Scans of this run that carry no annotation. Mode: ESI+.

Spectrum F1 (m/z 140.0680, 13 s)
> 25 % | 140.068 118.035 116.966 100.024 82.014 74.097
5–25 % | 116.972 80.945 57.935
≤ 5 % | 136.001 123.040 117.990 117.970 114.089 98.955 67.935

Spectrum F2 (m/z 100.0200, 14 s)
> 25 % | 82.014 77.008 58.998
5–25 % | 95.019 59.999 59.941
≤ 5 % | 83.014 78.009 58.954 58.933

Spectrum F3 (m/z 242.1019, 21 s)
> 25 % | 242.104 224.091 196.097 112.039
5–25 % | 196.111 167.081 164.071 152.071 150.055 126.055 125.023 121.076 108.044 101.060 100.076 85.028 84.081 70.065
≤ 5 % | 206.080 183.112 178.084 142.086 138.055 131.033 99.044 97.028 87.044 55.055

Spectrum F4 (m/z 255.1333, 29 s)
> 25 % | 255.135 151.063
5–25 % | 237.125 210.112 209.130 196.095 192.102 156.066 155.081 154.050 152.071 150.092 138.056 137.071 133.032 130.086 126.055 101.060 87.044 84.081 83.049 70.065 55.055
≤ 5 % | 209.094 195.113 164.071 136.076 116.071

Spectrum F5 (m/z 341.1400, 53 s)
> 25 % | 341.136
5–25 % | 296.196 285.191 156.077 110.072 84.081
≤ 5 % | 87.962

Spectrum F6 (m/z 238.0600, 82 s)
> 25 % | 221.036 193.041 186.067
5–25 % | 238.063 194.045 185.059 137.107
≤ 5 % | 203.025 101.060 68.997

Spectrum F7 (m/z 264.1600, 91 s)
> 25 % | 264.159 120.081
5–25 % | 122.071
≤ 5 % | 236.287 75.967

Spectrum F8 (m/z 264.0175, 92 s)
> 25 % | 264.017 236.023 162.055 120.081
5–25 % | 238.039

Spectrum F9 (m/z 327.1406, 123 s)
> 25 % | 327.141
5–25 % | 309.130 208.116 182.117 101.060
≤ 5 % | 245.181 225.109 146.092 70.066 58.003 55.055 52.992

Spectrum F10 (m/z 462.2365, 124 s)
> 25 % | 462.237
5–25 % | 444.223 332.895 146.014 129.057 125.112 87.122 68.934

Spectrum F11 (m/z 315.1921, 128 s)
> 25 % | 315.192
5–25 % | 296.258 280.033 269.184 104.972 101.060 86.096 84.081 79.025 68.965
≤ 5 % | 83.900

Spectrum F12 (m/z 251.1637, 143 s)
> 25 % | 251.161 233.153 207.138 191.143 173.132 133.101 109.065 107.085 95.085 93.070 81.070
5–25 % | 215.143 205.159 193.121 189.128 187.148 175.111 163.148 163.111 151.123 149.096 147.117 145.101 135.080 119.085 109.101 105.070 97.065

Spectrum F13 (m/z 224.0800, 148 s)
> 25 % | 207.057 179.062 125.015
5–25 % | 224.083 208.060 206.073 189.046 163.031 67.055
≤ 5 % | 180.065 165.010 154.077 153.070 151.031 141.010 138.994 126.018

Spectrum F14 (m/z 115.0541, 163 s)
> 25 % | 115.054 90.948 74.938 72.937 70.065 56.965
5–25 % | 92.948 91.948 73.938
≤ 5 % | 88.076 79.054 74.097 71.029 69.070 69.034 68.050

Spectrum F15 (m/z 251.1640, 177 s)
> 25 % | 251.161 233.153 215.143 205.159 191.143 187.148 179.107 173.132 163.148 150.128 149.096 147.117 145.101 135.080 133.101 123.080 121.101 121.065 119.086 109.065 107.085 105.070 95.086 93.070 81.070
5–25 % | 159.080 109.101 83.086

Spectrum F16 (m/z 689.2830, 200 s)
> 25 % | 591.317 344.172 343.165
5–25 % | 657.259 614.231 592.317 528.477 527.897 466.235 442.176 329.151 299.136 285.157 271.142 180.100 126.163 80.933
≤ 5 % | 55.913

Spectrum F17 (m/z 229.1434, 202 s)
> 25 % | 229.142 165.127 147.117 81.070
5–25 % | 193.122 175.111 157.100 133.101 129.070 123.117 121.101 119.086 107.085 105.070 91.054 70.065 69.070
≤ 5 % | 211.111 183.116 169.100 148.121 145.101 99.081 97.065 84.081 83.049 79.054 67.055

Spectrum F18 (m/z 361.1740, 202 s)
> 25 % | 361.173 204.063
≤ 5 % | 315.229 288.122 273.123 205.067 156.138 148.073 119.085 107.085 104.071 84.081 60.045

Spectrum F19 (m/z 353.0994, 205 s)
> 25 % | 353.099
≤ 5 % | 334.201 309.108 290.211 156.076 145.102 133.101 124.075 121.101 119.085 110.071 107.085 95.086 93.070 84.081 83.049 55.055

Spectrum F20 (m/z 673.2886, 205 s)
> 25 % | 344.173 343.165
5–25 % | 673.289 469.259 345.177 285.158 204.063
≤ 5 % | 548.206 361.117 345.139 271.143 228.063 180.102 163.060 126.092

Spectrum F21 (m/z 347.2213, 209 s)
> 25 % | 329.211 311.198 301.215 283.206 159.117 95.085
5–25 % | 330.172 329.175 302.219 301.184 295.096 274.170 265.194 253.195 230.154 180.102 173.133 161.132 157.102 151.075 147.116 145.101 133.101 131.086 121.101 107.086 93.070 81.070

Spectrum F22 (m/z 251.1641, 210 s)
> 25 % | 251.162 233.153 205.158 187.148 131.085 125.096 109.101 81.070 81.034
5–25 % | 215.143 197.132 149.096 147.117 145.101 135.080 121.101 121.065 119.086 109.065 107.085 105.070 95.085 95.049 93.070 91.054 79.054 69.070 67.054

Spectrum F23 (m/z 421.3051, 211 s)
> 25 % | 421.309 292.226 130.086 84.081
5–25 % | 376.283 293.229 274.217
≤ 5 % | 394.703 350.972 186.876 116.070 107.085 105.070 104.134 93.070 70.065

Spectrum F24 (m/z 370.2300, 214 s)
> 25 % | 370.227
≤ 5 % | 353.246 352.247 276.161 262.181 252.158 166.085 157.101 147.116 145.101 129.070 117.066 111.042 109.101 109.065 107.085 101.060 84.081 82.053 81.070 74.055 70.065 69.070 55.055 53.039

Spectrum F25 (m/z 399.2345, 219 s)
> 25 % | 399.235
≤ 5 % | 381.187 361.926 337.270 274.106 247.033 238.041 237.161 163.039 130.087 121.065 117.934 95.085 86.096 84.081 72.081 70.065

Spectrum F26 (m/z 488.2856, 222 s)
> 25 % | 196.108 178.097
5–25 % | 488.285 184.108 110.071
≤ 5 % | 197.111 180.102

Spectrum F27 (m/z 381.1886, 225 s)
> 25 % | 381.187
5–25 % | 363.180 84.081
≤ 5 % | 364.251 319.190 301.154 292.123 285.178 281.206 176.843 161.097 157.087 145.102 123.081 119.085 107.086 105.071 95.086 83.086 81.070 72.081 70.065 51.038

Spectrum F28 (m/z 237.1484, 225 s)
> 25 % | 237.147 219.138 201.127 191.143 177.127 135.080 123.080 109.101 107.086 107.049 95.085 95.049 93.070 81.070 79.054 67.055
5–25 % | 208.169 173.133 163.149 163.111 149.095 145.101 135.117 131.086 121.101 121.065 119.086 109.065

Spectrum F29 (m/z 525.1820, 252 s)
> 25 % | 525.182 445.225 427.215
5–25 % | 446.229 428.221 409.203
≤ 5 % | 463.236 410.208 407.187 309.250 123.886 110.071

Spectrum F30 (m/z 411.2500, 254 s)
> 25 % | 411.250
5–25 % | 294.186 173.133 159.117 131.086 81.070
≤ 5 % | 393.280 312.197 269.191 223.098 199.149 185.132 161.133 157.102 145.101 135.117 133.101 125.096 121.102 119.085 109.101 107.086 105.070 101.060 97.101 95.086 84.081 83.086

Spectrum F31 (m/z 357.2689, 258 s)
> 25 % | 357.270 214.167 107.085
5–25 % | 338.255 320.245 242.198 228.183 216.183 213.164 200.151 186.136 160.120 159.117 147.117 146.104 145.101 134.104 133.101 131.085 121.101 120.089 119.085 108.089 106.073 105.070 95.085 93.070 81.070

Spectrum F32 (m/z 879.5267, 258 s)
> 25 % | 373.273 355.263
5–25 % | 374.276 356.266 213.163
≤ 5 % | 337.252 319.241 247.168 245.154 241.195 227.178 215.179 199.148 159.117 147.116 145.101 107.085 105.070 81.070

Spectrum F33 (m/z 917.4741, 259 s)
> 25 % | 527.198 447.242 429.231 411.220
5–25 % | 545.209 528.201 509.188 393.210 373.275 356.267 355.263
≤ 5 % | 180.102 105.913

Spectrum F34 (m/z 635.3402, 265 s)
> 25 % | 331.162 202.083
5–25 % | 332.165 327.168 315.167 206.078 204.064 148.073
≤ 5 % | 635.339

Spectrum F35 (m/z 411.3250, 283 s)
> 25 % | 411.328 393.317 257.190 187.148 175.148 173.132 161.132 159.116 149.132 147.117 135.117 133.101 121.101 119.086 109.101 107.085 105.070 95.085 93.070 81.070
5–25 % | 245.189 217.159 201.164 199.148 189.163 179.143 157.101 145.101

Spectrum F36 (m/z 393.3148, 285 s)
> 25 % | 393.318 173.133 159.117 145.101 121.101 119.086 107.085 95.086 81.070
5–25 % | 375.304 215.179 201.163 199.148 189.164 187.148 185.133 175.148 171.117 161.132 157.101 149.132 147.117 135.117 133.101 131.085 109.101 105.070 93.070

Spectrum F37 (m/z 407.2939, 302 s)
> 25 % | 407.291 353.248 343.262 335.236 201.163 187.148 185.132 173.132 161.133 159.117 157.101 147.117 145.101 133.101 121.101 119.085 109.101 107.085 105.070 95.085 93.070 81.070
5–25 % | 389.275 371.259 199.148 175.148 171.116 135.117

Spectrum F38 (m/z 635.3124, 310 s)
> 25 % | 367.154 349.143
5–25 % | 635.313 510.226 456.216 385.142 350.146 343.140 331.136 242.069 224.059 180.102
≤ 5 % | 254.071 206.048 164.047

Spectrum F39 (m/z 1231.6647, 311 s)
> 25 % | 367.154 349.143
5–25 % | 635.313 510.228 456.217 385.146 350.148 331.134 224.060
≤ 5 % | 361.143

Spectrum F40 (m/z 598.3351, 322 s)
> 25 % | 208.060 190.050 180.102 162.055
5–25 % | 181.105
≤ 5 % | 555.771 536.844 522.602 478.210 402.270

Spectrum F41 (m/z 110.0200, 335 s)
> 25 % | 87.004
5–25 % | 96.009 88.004 77.999 67.055
≤ 5 % | 97.009 90.948 86.006 81.070 72.937

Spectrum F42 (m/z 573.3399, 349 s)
> 25 % | 327.167 315.167 202.084
5–25 % | 573.340 316.170 148.073 146.057
≤ 5 % | 328.170 281.162 203.087 184.073 162.112

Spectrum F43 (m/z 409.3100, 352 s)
> 25 % | 215.180 203.179 201.163 189.164 187.148 175.148 173.133 161.133 159.117 149.132 149.096 147.117 145.102 135.117 133.101 121.101 119.085 111.080 109.101 107.086 105.070 95.085 93.070 81.070
5–25 % | 391.299 171.117 163.148 123.117

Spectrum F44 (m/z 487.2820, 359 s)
> 25 % | 487.284
5–25 % | 438.903 245.068 204.769 95.086 82.971 67.055 59.898
≤ 5 % | 61.939 59.983

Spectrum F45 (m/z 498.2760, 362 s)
> 25 % | 498.272
≤ 5 % | 357.319 258.192 222.170 68.958 67.055

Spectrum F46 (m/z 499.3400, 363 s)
> 25 % | 499.335
5–25 % | 481.330
≤ 5 % | 484.816 464.765 432.881 336.739 183.928 79.980 51.019

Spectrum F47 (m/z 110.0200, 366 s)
> 25 % | 87.004
5–25 % | 96.009 88.004 77.999
≤ 5 % | 97.009 90.948 72.937 67.054

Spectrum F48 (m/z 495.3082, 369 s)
> 25 % | 495.307
5–25 % | 184.073
≤ 5 % | 451.317 328.067 203.054 155.010 98.984 86.096

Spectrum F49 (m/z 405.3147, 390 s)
> 25 % | 405.312
5–25 % | 349.094 349.040 201.166 187.149 149.096 131.163 131.086 124.133 123.116 109.101 107.086 95.086 93.070 81.070 67.055 51.900

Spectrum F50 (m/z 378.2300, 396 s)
> 25 % | 355.216 337.204 319.193
5–25 % | 356.222 261.101 243.091 81.070
≤ 5 % | 338.210 174.137 158.985 107.085

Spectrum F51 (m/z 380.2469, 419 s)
> 25 % | 357.232 339.221 321.210
5–25 % | 340.224 339.186 338.185
≤ 5 % | 380.247 362.237 358.236 356.196 322.214

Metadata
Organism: Mus musculus
Instrument: Q Exactive
Material: stool
Sleep: ad libitum
Extract: methanol-water (1:1)
Latitude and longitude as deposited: 42.06 N, 87.67 W
Strain: C57BL/6N
Treatment: BBS (control)
Method: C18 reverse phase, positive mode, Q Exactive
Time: surgery
Study: ONR Primary - Stool
